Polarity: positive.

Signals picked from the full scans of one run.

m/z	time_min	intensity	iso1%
453.781	13.89	1.6e1	-
156.983	13.89	1.3e1	-
465.259	13.89	6.0e1	36
539.189	13.89	5.0e1	-
537.196	13.89	2.6e1	-
302.980	13.89	2.2e1	-
478.444	13.89	1.3e1	-
154.965	13.90	4.2e1	-
506.246	13.90	2.6e1	-
158.966	13.91	3.0e1	-
270.092	13.91	2.6e1	27
447.250	13.92	5.6e1	-
186.982	13.92	5.0e1	-
113.965	13.92	4.9e1	-
286.916	13.92	1.4e1	-
145.955	13.94	3.9e1	-
385.283	13.94	2.0e1	-
564.546	13.94	1.4e1	-
663.464	13.94	1.3e1	-
101.505	13.94	1.3e1	-
466.268	13.94	2.5e1	-
115.963	13.95	3.2e1	-
144.983	13.95	2.4e1	-
138.968	13.95	2.3e1	-
540.194	13.95	1.5e1	-
186.976	13.96	5.1e1	-
113.962	13.96	3.1e1	-
256.922	13.96	1.6e1	-
282.911	13.96	1.2e1	-
154.970	13.97	3.5e1	-
245.885	13.97	2.1e1	-
101.011	13.97	1.3e1	-
140.997	13.99	5.1e1	-
506.256	13.99	2.4e1	-
284.909	13.99	1.9e1	-
594.603	13.99	1.3e1	-
101.073	14.00	2.1e1	-
128.951	14.00	1.3e1	-
113.965	14.00	3.3e1	-
526.434	14.02	1.6e1	-
114.015	14.02	1.5e1	-
137.964	14.03	2.0e1	-
452.425	14.03	1.6e1	-
313.901	14.04	1.7e1	-
464.416	14.05	1.5e1	-
592.568	14.05	1.5e1	-
101.505	14.05	1.4e1	-
178.992	14.05	1.4e1	-
443.335	14.06	2.4e1	-
399.302	14.06	2.0e1	-
506.474	14.07	1.5e1	-
614.491	14.07	1.3e1	-
158.961	14.08	2.1e1	-
195.994	14.08	1.4e1	-
452.410	14.09	2.0e1	-
492.457	14.09	1.4e1	-
186.978	14.10	5.5e1	-
185.986	14.11	1.2e1	-
140.997	14.11	5.3e1	-
453.796	14.12	1.9e1	-
156.988	14.12	1.5e1	-
524.520	14.12	1.3e1	-
115.965	14.13	3.9e1	-
154.963	14.13	2.8e1	-
113.964	14.13	2.7e1	-
438.399	14.13	1.6e1	-
608.619	14.13	1.6e1	-
154.973	14.14	3.7e1	-
142.990	14.14	3.6e1	-
279.230	14.14	3.0e1	-
355.283	14.15	2.1e1	-
178.991	14.15	1.5e1	-
520.491	14.15	1.2e1	-
165.987	14.16	2.6e1	-
113.016	14.17	4.5e1	-
284.912	14.19	2.3e1	-
156.992	14.19	1.8e1	-
452.425	14.20	1.8e1	-
554.550	14.20	1.3e1	-
480.449	14.22	2.2e1	-
115.967	14.22	2.5e1	-
140.994	14.23	5.6e1	-
531.401	14.23	4.5e1	-
562.534	14.23	1.5e1	-
518.477	14.24	2.0e1	-
707.485	14.24	1.4e1	-
165.992	14.25	2.5e1	-
141.955	14.26	3.5e1	-
552.543	14.26	2.0e1	-
604.591	14.26	1.9e1	-
580.580	14.26	1.7e1	-
711.470	14.26	1.6e1	-
195.992	14.26	1.2e1	-
466.436	14.27	2.2e1	-
733.442	14.27	3.0e1	-
137.965	14.27	1.8e1	-
512.522	14.27	1.5e1	-
468.454	14.28	1.8e1	-
454.441	14.29	1.7e1	-
590.577	14.29	1.6e1	-
183.963	14.29	1.6e1	-
540.546	14.29	1.3e1	-
452.413	14.30	1.9e1	-
101.070	14.31	2.9e1	-
165.987	14.31	2.1e1	-
580.580	14.31	1.7e1	-
575.419	14.31	1.5e1	-
244.888	14.31	1.2e1	-
599.399	14.32	1.8e1	-
101.509	14.32	1.6e1	-
508.487	14.32	2.3e1	-
526.445	14.32	1.9e1	-
117.961	14.32	1.5e1	-
223.991	14.33	6.9e1	-
438.392	14.33	1.7e1	-
536.526	14.34	1.9e1	-
494.827	14.34	1.7e1	-
224.987	14.34	1.6e1	-
622.615	14.34	1.4e1	-
616.586	14.34	1.3e1	-
480.448	14.35	2.7e1	-
560.505	14.35	1.3e1	-
453.775	14.35	1.3e1	-
144.985	14.36	2.3e1	-
487.358	14.37	2.8e1	-
564.551	14.37	2.2e1	-
101.010	14.37	1.3e1	-
443.332	14.38	3.4e1	-
618.591	14.38	1.8e1	-
243.887	14.38	5.4e1	-
138.973	14.38	2.4e1	-
399.306	14.39	2.7e1	-
141.959	14.40	6.1e1	-
466.431	14.40	2.9e1	-
145.954	14.41	3.4e1	-
140.953	14.41	1.6e1	-
243.884	14.42	5.2e1	20
478.436	14.42	2.6e1	-
484.498	14.42	1.6e1	-
186.978	14.43	5.5e1	-
158.966	14.43	2.6e1	-
355.278	14.43	2.1e1	-
564.542	14.43	1.9e1	-
452.415	14.43	1.8e1	-
618.599	14.43	1.6e1	-
507.478	14.43	1.3e1	-
608.613	14.43	2.2e1	-
578.564	14.43	2.1e1	-
532.487	14.44	1.9e1	-
284.909	14.45	3.2e1	-
592.581	14.45	2.2e1	-
464.413	14.45	1.5e1	-
140.997	14.46	6.0e1	-
165.990	14.46	2.3e1	-
540.553	14.46	2.0e1	-
338.341	14.46	1.7e1	-
117.963	14.46	1.4e1	-
506.249	14.47	2.1e1	-
480.456	14.48	2.9e1	-
138.978	14.48	2.4e1	-
560.518	14.48	2.4e1	-
492.455	14.49	3.6e1	-
142.991	14.49	2.5e1	-
518.473	14.49	2.3e1	-
512.505	14.49	1.7e1	-
468.457	14.50	3.4e1	-
115.968	14.50	2.8e1	-
494.479	14.51	3.0e1	-
552.550	14.51	2.9e1	-
604.595	14.51	2.0e1	-
467.442	14.51	1.4e1	-
286.907	14.51	1.3e1	-
520.483	14.52	2.7e1	-
483.473	14.52	1.5e1	-
442.445	14.52	1.2e1	-
596.619	14.53	1.7e1	-
448.260	14.54	2.9e1	-
564.563	14.54	2.1e1	-
494.472	14.54	3.2e1	-
490.430	14.54	2.1e1	-
548.515	14.55	2.1e1	-
478.446	14.55	2.1e1	-
100.012	14.56	2.4e1	-
144.980	14.56	2.4e1	-
178.993	14.56	1.6e1	-
125.976	14.56	1.3e1	-
223.990	14.57	6.8e1	-
507.490	14.57	1.7e1	-
509.491	14.57	1.3e1	-
647.613	14.57	1.2e1	-
450.403	14.57	1.2e1	-
243.887	14.58	5.5e1	-
186.980	14.58	5.3e1	-
101.072	14.58	3.5e1	-
634.640	14.58	2.3e1	-
606.586	14.59	2.2e1	-
590.569	14.59	2.1e1	-
568.579	14.59	1.7e1	-
145.957	14.60	3.7e1	-
448.254	14.60	3.1e1	-
594.592	14.60	2.1e1	-
508.491	14.62	3.3e1	-
284.908	14.62	2.7e1	-
530.478	14.62	1.7e1	-
158.965	14.63	2.7e1	-
141.958	14.64	4.7e1	-
466.262	14.64	3.1e1	-
550.530	14.64	3.0e1	-
506.256	14.64	2.8e1	-
113.961	14.64	2.1e1	-
165.990	14.64	1.9e1	-
660.639	14.65	1.4e1	-
241.884	14.65	4.1e1	-
539.193	14.65	4.1e1	-
110.021	14.65	3.1e1	-
637.302	14.66	4.7e1	-
100.010	14.66	2.9e1	-
536.516	14.66	2.7e1	-
632.601	14.66	2.5e1	-
521.490	14.66	1.8e1	-
223.990	14.67	6.7e1	-
518.471	14.67	2.6e1	-
541.198	14.67	2.2e1	-
659.285	14.67	2.0e1	-
183.962	14.67	2.0e1	-
506.474	14.68	3.8e1	-
480.449	14.68	3.6e1	-
510.499	14.68	3.3e1	-
113.966	14.68	2.3e1	-
490.436	14.68	1.6e1	-
256.901	14.68	1.4e1	-
534.508	14.69	3.2e1	-
355.280	14.69	1.8e1	-
495.465	14.69	1.6e1	-
539.548	14.69	1.4e1	-
560.509	14.70	2.2e1	-
516.456	14.70	1.5e1	-
494.809	14.70	1.3e1	-
586.535	14.70	1.3e1	-
492.454	14.71	3.4e1	-
245.883	14.71	2.7e1	-
464.431	14.71	2.0e1	-
478.438	14.71	3.1e1	50
540.542	14.71	2.5e1	-
565.555	14.71	2.0e1	-
440.424	14.71	1.6e1	-
532.483	14.72	3.8e1	-
496.483	14.72	3.5e1	-
566.563	14.72	3.3e1	-
520.481	14.72	3.3e1	-
606.595	14.72	3.3e1	-
524.507	14.72	3.1e1	-
648.634	14.72	2.3e1	-
607.597	14.72	2.2e1	-
510.507	14.73	3.4e1	-
580.583	14.73	3.2e1	-
554.564	14.73	2.8e1	-
590.556	14.73	2.4e1	-
602.565	14.73	2.2e1	-
494.469	14.74	4.5e1	-
311.258	14.74	4.5e1	-
539.187	14.74	4.3e1	-
117.959	14.74	1.6e1	-
561.525	14.74	1.5e1	-
595.593	14.75	2.0e1	-
509.481	14.75	1.9e1	-
495.494	14.75	1.5e1	-
270.095	14.76	3.6e1	-
616.566	14.76	2.2e1	-
646.634	14.76	1.8e1	-
492.449	14.76	3.2e1	-
576.547	14.76	2.8e1	-
524.516	14.76	2.8e1	-
574.530	14.76	2.4e1	-
454.435	14.76	1.9e1	-
662.650	14.76	1.4e1	-
163.992	14.76	1.2e1	-
522.497	14.77	4.2e1	-
448.262	14.77	3.0e1	-
144.985	14.77	3.0e1	-
284.913	14.77	2.8e1	-
540.547	14.77	2.7e1	-
466.439	14.77	2.7e1	-
507.473	14.77	2.3e1	-
636.642	14.77	2.1e1	-
660.638	14.77	2.0e1	-
558.493	14.77	2.0e1	-
286.905	14.77	1.9e1	-
537.511	14.77	1.8e1	-
156.989	14.77	1.6e1	-
466.263	14.78	3.7e1	-
115.966	14.78	2.9e1	-
578.185	14.78	2.4e1	-
224.989	14.78	2.3e1	-
478.444	14.78	2.3e1	-
548.514	14.79	4.3e1	-
622.635	14.79	2.6e1	-
165.991	14.79	2.3e1	-
593.591	14.79	2.0e1	-
313.278	14.80	3.0e1	-
271.092	14.80	1.4e1	-
562.532	14.81	4.0e1	-
183.965	14.81	2.3e1	-
647.639	14.81	1.5e1	-
536.187	14.81	1.4e1	-
632.614	14.82	3.5e1	-
568.566	14.82	2.8e1	-
535.506	14.82	2.2e1	-
544.485	14.82	1.9e1	-
481.455	14.82	1.9e1	-
548.524	14.82	4.1e1	-
504.454	14.82	2.8e1	-
648.638	14.82	2.1e1	-
674.650	14.82	2.0e1	-
550.530	14.83	3.9e1	-
165.986	14.83	1.9e1	-
101.008	14.83	1.4e1	-
153.962	14.83	1.2e1	-
241.886	14.84	5.2e1	-
539.197	14.84	5.0e1	-
145.958	14.84	4.5e1	-
478.435	14.84	3.1e1	-
456.458	14.84	2.1e1	-
466.271	14.85	3.1e1	-
535.499	14.85	2.1e1	-
581.580	14.85	2.0e1	-
532.490	14.86	3.5e1	-
484.489	14.86	2.8e1	-
282.278	14.86	2.7e1	-
448.253	14.86	2.6e1	-
537.507	14.86	2.0e1	-
609.614	14.86	1.9e1	-
558.491	14.87	2.5e1	-
530.474	14.87	2.4e1	-
686.637	14.87	1.7e1	-
501.377	14.87	1.5e1	-
536.518	14.87	5.1e1	-
507.271	14.87	5.0e1	-
506.464	14.87	4.1e1	-
523.500	14.87	2.4e1	-
158.961	14.87	2.2e1	-
547.506	14.87	1.7e1	-
482.468	14.88	4.3e1	-
560.519	14.88	3.5e1	-
492.454	14.88	3.1e1	-
550.523	14.89	5.2e1	-
541.193	14.89	2.7e1	-
495.473	14.89	1.6e1	-
114.017	14.89	1.6e1	-
244.883	14.89	1.5e1	-
636.639	14.90	2.9e1	-
100.014	14.90	2.5e1	-
661.657	14.90	1.3e1	-
512.515	14.91	3.5e1	-
138.973	14.91	3.0e1	-
478.444	14.91	2.9e1	-
588.538	14.91	2.8e1	-
610.622	14.91	2.7e1	-
593.587	14.91	2.0e1	-
595.589	14.91	1.8e1	-
656.616	14.91	1.6e1	-
668.608	14.91	1.3e1	-
684.636	14.91	1.2e1	-
245.880	14.92	3.0e1	-
511.503	14.92	2.3e1	-
568.586	14.93	3.2e1	-
490.436	14.93	2.6e1	-
313.912	14.93	2.2e1	-
586.532	14.93	2.1e1	-
578.202	14.93	2.1e1	-
546.507	14.93	4.4e1	-
618.599	14.93	3.3e1	-
525.521	14.93	3.1e1	-
616.586	14.93	2.7e1	-
448.262	14.93	2.5e1	-
574.535	14.94	3.3e1	-
632.610	14.94	3.1e1	-
539.528	14.94	2.6e1	-
241.886	14.95	5.1e1	-
270.092	14.95	2.5e1	-
483.272	14.95	1.9e1	-
603.566	14.95	1.6e1	-
188.981	14.95	1.4e1	-
491.429	14.95	1.3e1	-
165.995	14.96	4.7e1	-
534.510	14.96	4.6e1	-
623.629	14.96	1.8e1	-
686.657	14.96	1.2e1	-
684.636	14.96	1.2e1	-
562.537	14.97	5.5e1	-
496.479	14.97	4.9e1	-
540.534	14.97	4.0e1	-
632.601	14.97	3.1e1	-
466.445	14.97	2.7e1	-
658.614	14.97	1.9e1	-
577.554	14.97	1.9e1	-
271.092	14.97	1.3e1	-
243.884	14.98	6.8e1	-
510.503	14.98	5.4e1	-
566.567	14.98	5.0e1	-
